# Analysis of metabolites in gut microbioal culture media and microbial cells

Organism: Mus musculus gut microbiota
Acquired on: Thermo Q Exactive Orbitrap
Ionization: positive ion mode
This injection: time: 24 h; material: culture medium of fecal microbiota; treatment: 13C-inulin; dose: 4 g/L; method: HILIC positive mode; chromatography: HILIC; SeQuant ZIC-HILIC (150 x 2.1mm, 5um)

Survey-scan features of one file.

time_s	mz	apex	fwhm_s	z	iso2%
231	157.0971	6.8e6	7	-	-
231	171.1127	6.6e6	6	-	-
231	154.0974	6.2e6	6	-	-
231	110.0717	6.2e6	6	-	-
231	156.1043	5.9e6	4	-	-
231	114.0647	5.8e6	7	-	-
231	86.0606	5.7e6	13	-	-
231	271.0531	5.7e6	6	-	-
231	146.0600	5.5e6	7	-	-
231	188.1280	5.5e6	9	-	-
231	311.1989	5.4e6	7	-	-
231	303.1697	5.4e6	7	1	-
231	398.2576	5.0e6	6	-	-
231	209.0920	4.9e6	9	-	-
231	218.2112	4.8e6	6	-	-
231	164.0817	4.8e6	4	-	-
231	302.3047	4.8e6	4	-	-
231	82.0523	4.7e6	4	-	-
231	253.1654	4.7e6	6	-	-
231	154.0861	4.5e6	6	-	-
231	101.0615	4.1e6	6	-	-
231	411.2338	4.0e6	6	-	-
231	161.0920	3.9e6	7	-	-
231	155.1178	3.9e6	6	-	-
231	295.2042	3.8e6	6	-	-
231	211.1185	3.8e6	4	-	-
231	180.0873	3.4e6	7	-	-
231	83.0610	3.4e6	6	-	-
231	202.1436	3.4e6	7	-	-
231	199.0864	3.4e6	6	-	-
231	102.0917	3.3e6	6	-	-
231	231.1122	3.3e6	7	-	-
231	355.2159	3.1e6	6	-	-
231	302.1958	3.1e6	6	-	-
231	71.0522	3.0e6	7	-	-
231	134.0712	2.9e6	10	-	-
231	140.0705	2.9e6	7	-	-
231	141.1021	2.8e6	7	-	-
231	387.1792	2.6e6	6	-	-
231	266.0073	2.6e6	7	-	-
231	108.0447	2.6e6	7	-	-
231	130.0862	2.6e6	6	-	-
231	293.1866	2.6e6	6	-	-
231	397.2544	2.6e6	4	-	-
231	115.0868	2.5e6	7	-	-
231	123.0917	2.5e6	6	-	-
231	431.2873	2.5e6	7	-	-
231	129.1023	2.5e6	7	-	-
231	130.0499	2.5e6	10	-	-
231	203.1211	2.5e6	6	-	-
231	124.0870	2.4e6	6	-	-
231	224.1388	2.2e6	6	-	-
231	131.0717	2.1e6	9	-	-
231	102.0553	2.0e6	4	-	-
231	279.1698	2.0e6	6	-	-
231	267.1445	2.0e6	6	-	-
231	217.1543	1.9e6	6	-	-
231	194.1175	1.8e6	6	-	-
231	111.0556	1.8e6	9	-	-
231	139.0865	1.8e6	7	-	-
231	139.1229	1.7e6	7	-	-
231	309.1826	1.6e6	6	-	-
231	256.0850	1.6e6	4	-	-
231	288.1913	1.6e6	7	-	-
231	198.1124	1.6e6	6	-	-
231	241.0969	1.5e6	9	-	-
231	265.1542	1.5e6	6	-	-
231	174.0582	1.5e6	6	-	-
231	144.0654	1.5e6	6	-	-
231	144.1019	1.5e6	9	-	-
231	223.1439	1.5e6	9	-	-
231	534.2913	1.4e6	6	-	-
231	126.0915	1.4e6	7	-	-
231	354.2127	1.4e6	6	-	-
231	222.0582	1.3e6	7	-	-
231	145.0990	1.3e6	7	-	-
231	254.0785	1.3e6	7	-	-
231	70.0652	1.3e6	9	-	-
231	375.2890	1.2e6	6	-	-
231	123.0791	1.1e6	9	-	-
231	322.1755	1.1e6	9	-	-
231	272.0347	9.7e5	7	-	-
231	104.0709	9.5e5	11	-	-
231	342.2016	8.8e5	7	-	-
233	201.1232	6.3e6	6	-	-
233	183.1126	5.8e6	7	-	-
233	291.1697	5.6e6	6	-	-
233	262.1184	4.8e6	6	-	-
233	243.0874	4.2e6	6	-	-
233	181.0969	3.8e6	9	-	-
233	324.1450	3.8e6	6	-	-
233	259.1070	3.8e6	6	-	-
233	430.1657	3.5e6	7	-	-
233	273.1593	3.4e6	6	-	-
233	355.2625	3.3e6	7	-	-
233	120.0557	3.2e6	10	-	-
233	313.0702	3.2e6	6	-	-
233	239.1500	3.1e6	6	-	-
233	127.0503	2.8e6	4	-	-
233	174.1124	2.7e6	9	-	-
233	246.0903	2.5e6	6	-	-
233	163.0615	2.5e6	9	-	-
233	233.1031	2.4e6	9	-	-
233	302.1160	2.2e6	9	-	-
233	509.2980	2.0e6	6	-	-
233	301.0626	1.9e6	20	-	-
233	294.1725	1.9e6	7	-	-
233	127.0688	1.8e6	6	-	-
233	462.1376	1.8e6	7	-	-
233	299.0547	1.8e6	6	-	-
233	319.1649	1.7e6	6	-	-
233	129.0754	1.7e6	6	-	-
233	130.0651	1.6e6	9	-	-
233	354.1587	1.6e6	6	-	-
233	149.0709	1.6e6	10	-	-
233	209.1282	1.5e6	14	-	-
233	152.0705	1.5e6	24	-	-
233	386.2300	1.5e6	7	-	-
233	126.0654	1.5e6	7	-	-
233	396.2413	1.5e6	6	-	-
233	276.1621	1.5e6	7	-	-
233	453.3194	1.4e6	6	-	-
233	153.1021	1.4e6	9	-	-
233	254.1496	1.4e6	7	-	-
233	160.0971	1.3e6	14	-	-
233	128.1071	1.3e6	7	-	-
233	328.1859	1.3e6	7	-	-
233	265.1176	1.3e6	6	-	-
233	635.3381	1.3e6	6	-	-
233	164.0703	1.2e6	6	-	-
233	424.3047	1.1e6	7	-	-
233	240.0629	1.1e6	6	-	-
233	165.1021	1.0e6	16	-	-
233	144.0330	1.0e6	6	-	-
233	204.0689	9.6e5	24	-	-
233	310.1956	9.0e5	7	-	-
233	407.2783	8.0e5	17	-	-
233	378.2303	6.6e5	14	-	-
234	178.1079	6.5e6	9	-	-
234	170.0811	6.2e6	10	-	-
234	165.0684	5.7e6	9	-	-
234	143.0815	5.6e6	9	-	-
234	162.0582	5.0e6	9	-	-
234	164.0649	4.8e6	9	-	-
234	354.1441	1.9e6	9	-	-
234	479.1358	1.9e6	6	-	-
234	152.9912	1.8e6	7	-	-
234	412.3049	1.7e6	6	-	-
234	378.2018	1.6e6	9	-	-
234	269.0374	1.6e6	7	-	-
234	177.1046	1.5e6	7	-	-
234	417.2438	1.4e6	6	-	-
234	258.0193	1.3e6	9	-	-
234	389.2675	1.3e6	10	-	-
234	272.1058	1.2e6	9	-	-
234	246.1993	1.2e6	7	-	-
234	428.2598	1.2e6	6	-	-
234	312.1911	1.2e6	30	-	-
234	182.0810	1.2e6	13	-	-
234	184.0965	9.9e5	13	-	-
234	210.1122	9.8e5	24	-	-
234	358.1967	9.7e5	10	-	-
234	609.3265	9.6e5	10	-	-
234	314.1704	9.2e5	9	-	-
234	368.0759	9.0e5	11	-	-
234	312.1549	7.9e5	9	-	-
234	136.0756	7.8e5	37	-	-
234	217.0639	7.5e5	10	-	-
234	392.1920	7.1e5	6	-	-
235	291.1471	3.9e6	10	-	-
235	231.9586	3.3e6	7	-	-
235	300.1548	2.3e6	9	-	-
235	292.1504	2.3e6	9	-	-
235	176.0287	2.2e6	9	-	-
235	429.2630	2.2e6	10	-	-
235	199.1439	2.1e6	10	-	-
235	159.1214	2.0e6	7	-	-
235	274.1122	1.9e6	7	-	-
235	292.0236	1.9e6	9	-	-
235	288.1003	1.5e6	9	-	-
235	290.1438	1.4e6	9	-	-
235	167.0814	1.4e6	14	-	-
235	749.1634	1.3e6	7	-	-
235	427.2466	1.3e6	7	-	-
235	128.0530	1.2e6	7	-	-
235	301.0128	1.1e6	6	-	-
235	248.9817	9.4e5	7	-	-
235	611.3425	8.6e5	7	-	-
235	217.1180	8.2e5	13	-	-
235	153.0657	7.7e5	10	-	-
235	132.0113	7.6e5	10	-	-
235	161.1468	6.6e5	6	-	-
237	133.0421	6.6e6	13	-	-
237	234.0354	6.0e6	10	-	-
237	243.1336	4.0e6	11	-	-
237	444.2548	3.8e6	13	-	-
237	269.0894	3.8e6	16	1	-
237	180.0507	3.3e6	10	-	-
237	267.0827	3.3e6	16	-	-
237	175.0163	2.5e6	9	-	-
